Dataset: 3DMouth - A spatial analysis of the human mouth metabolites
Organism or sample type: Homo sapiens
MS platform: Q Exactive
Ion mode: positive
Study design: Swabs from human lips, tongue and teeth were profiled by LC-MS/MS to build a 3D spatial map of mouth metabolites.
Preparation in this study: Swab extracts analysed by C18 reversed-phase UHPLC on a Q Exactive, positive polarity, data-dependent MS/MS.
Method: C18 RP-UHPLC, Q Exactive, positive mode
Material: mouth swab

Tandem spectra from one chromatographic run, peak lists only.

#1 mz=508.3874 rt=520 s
strong (>30%): 508.387
medium (5-30%): 103.076 435.297 436.301
weak (<5%): 89.061 95.016 133.088 147.049 147.102 309.284

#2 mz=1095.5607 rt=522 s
strong (>30%): 103.076 1095.558
medium (5-30%): 89.060 147.103
weak (<5%): 95.017 104.080 133.087 147.049 155.072 447.351

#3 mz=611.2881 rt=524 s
strong (>30%): 611.288
medium (5-30%): 103.076
weak (<5%): 89.060 91.058 95.016 123.080 133.086 147.047 147.101 219.076

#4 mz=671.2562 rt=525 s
strong (>30%): 671.256
medium (5-30%): 103.076
weak (<5%): 89.060 91.059 95.016 133.087 147.047 147.101 225.042 389.215

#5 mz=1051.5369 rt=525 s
strong (>30%): 103.076 1051.532
medium (5-30%): 147.102
weak (<5%): 87.045 89.060 104.079 133.087 147.049 155.072 447.356

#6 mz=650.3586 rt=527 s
strong (>30%): 103.076 225.043 309.278
medium (5-30%): 89.060 91.058 133.086 147.047 147.101 226.043 310.282

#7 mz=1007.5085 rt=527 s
strong (>30%): 103.076 1007.506
medium (5-30%): 147.101
weak (<5%): 89.060 95.016 104.080 133.086 147.047 155.070 225.047

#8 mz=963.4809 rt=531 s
strong (>30%): 103.076 963.479
medium (5-30%): 147.102
weak (<5%): 89.061 95.016 104.079 133.088 147.047 155.070 225.046

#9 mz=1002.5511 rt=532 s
strong (>30%): 103.076
medium (5-30%): 89.060 147.047 147.101 299.061
weak (<5%): 104.079 167.055 181.071 225.043 237.079

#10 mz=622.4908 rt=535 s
strong (>30%): 103.076 309.278
medium (5-30%): 89.061 91.058 95.016 133.086 147.047 147.103 310.282
weak (<5%): 359.028

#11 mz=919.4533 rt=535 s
strong (>30%): 103.076 919.454
medium (5-30%): 89.060 147.101
weak (<5%): 91.058 95.016 104.079 133.086 147.047 225.042

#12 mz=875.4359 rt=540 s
strong (>30%): 103.076 875.429
medium (5-30%): 89.060 95.016 104.079 133.086 147.047 147.101
weak (<5%): 87.044 447.348

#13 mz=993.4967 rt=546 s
strong (>30%): 103.076 993.490
medium (5-30%): 89.060 147.102
weak (<5%): 87.045 95.016 104.079 133.086 147.047 155.072

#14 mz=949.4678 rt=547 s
strong (>30%): 103.076 949.465
medium (5-30%): 147.101
weak (<5%): 89.060 91.058 95.016 104.079 133.086 147.047 225.042

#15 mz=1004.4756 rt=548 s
strong (>30%): 91.058 103.076 359.028 429.088
medium (5-30%): 89.060 133.086 147.101 167.055 360.028 430.089

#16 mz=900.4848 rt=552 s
strong (>30%): 103.076
medium (5-30%): 89.060 104.079 133.086 147.047 147.101 167.055 225.043 299.061
weak (<5%): 255.231

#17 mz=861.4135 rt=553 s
strong (>30%): 861.414
medium (5-30%): 103.076 147.101
weak (<5%): 87.045 89.060 95.016 104.079 133.086 147.047 299.061

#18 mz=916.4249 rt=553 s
strong (>30%): 91.058 103.076 359.028 360.028 429.088
medium (5-30%): 89.060 147.101 167.055 361.026 430.089

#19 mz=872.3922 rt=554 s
strong (>30%): 91.058 103.076 359.028 360.028 429.088
medium (5-30%): 89.060 147.101 167.055 361.026 430.089

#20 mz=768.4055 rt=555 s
strong (>30%): 103.076
medium (5-30%): 104.079 147.047 147.101 167.055 237.079 299.061
weak (<5%): 89.060 225.042 311.097

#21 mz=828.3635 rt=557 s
strong (>30%): 91.058 103.076 359.028 360.028 429.088
medium (5-30%): 89.060 147.101 167.055 361.026 430.089

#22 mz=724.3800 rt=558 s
strong (>30%): 103.076
medium (5-30%): 147.101 167.055 237.079 299.061 311.097
weak (<5%): 89.060 104.079 207.086 225.042

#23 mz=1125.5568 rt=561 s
strong (>30%): 103.076 1125.552
medium (5-30%): 89.060 147.102 255.232 309.279
weak (<5%): 87.045 104.079 133.088 147.049

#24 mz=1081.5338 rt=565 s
strong (>30%): 103.076 1081.525
medium (5-30%): 89.060 147.102 255.231 309.278
weak (<5%): 87.046 104.079 133.086 147.047

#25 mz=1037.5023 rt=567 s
strong (>30%): 103.076 1037.499
medium (5-30%): 89.060 104.079 147.101
weak (<5%): 87.045 95.016 133.086 147.047 225.043

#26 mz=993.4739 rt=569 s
strong (>30%): 103.076 993.472
medium (5-30%): 89.060 95.016 104.079 147.047 147.101
weak (<5%): 87.045 91.058 133.086

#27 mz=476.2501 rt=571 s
strong (>30%): 155.070 433.206
medium (5-30%): 111.045 156.075 173.081 217.110 347.183 389.187 434.210
weak (<5%): 261.136

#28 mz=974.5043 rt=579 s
strong (>30%): 103.076
medium (5-30%): 89.060 91.058 133.086 147.047 147.101 167.055 239.095 299.061
weak (<5%): 95.016

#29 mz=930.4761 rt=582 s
strong (>30%): 103.076
medium (5-30%): 89.060 91.058 147.047 147.101 167.055 239.095 299.061
weak (<5%): 104.079 191.073

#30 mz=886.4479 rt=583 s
strong (>30%): 103.076
medium (5-30%): 89.060 91.058 147.047 147.101 167.055 239.095 299.061
weak (<5%): 104.079 191.073
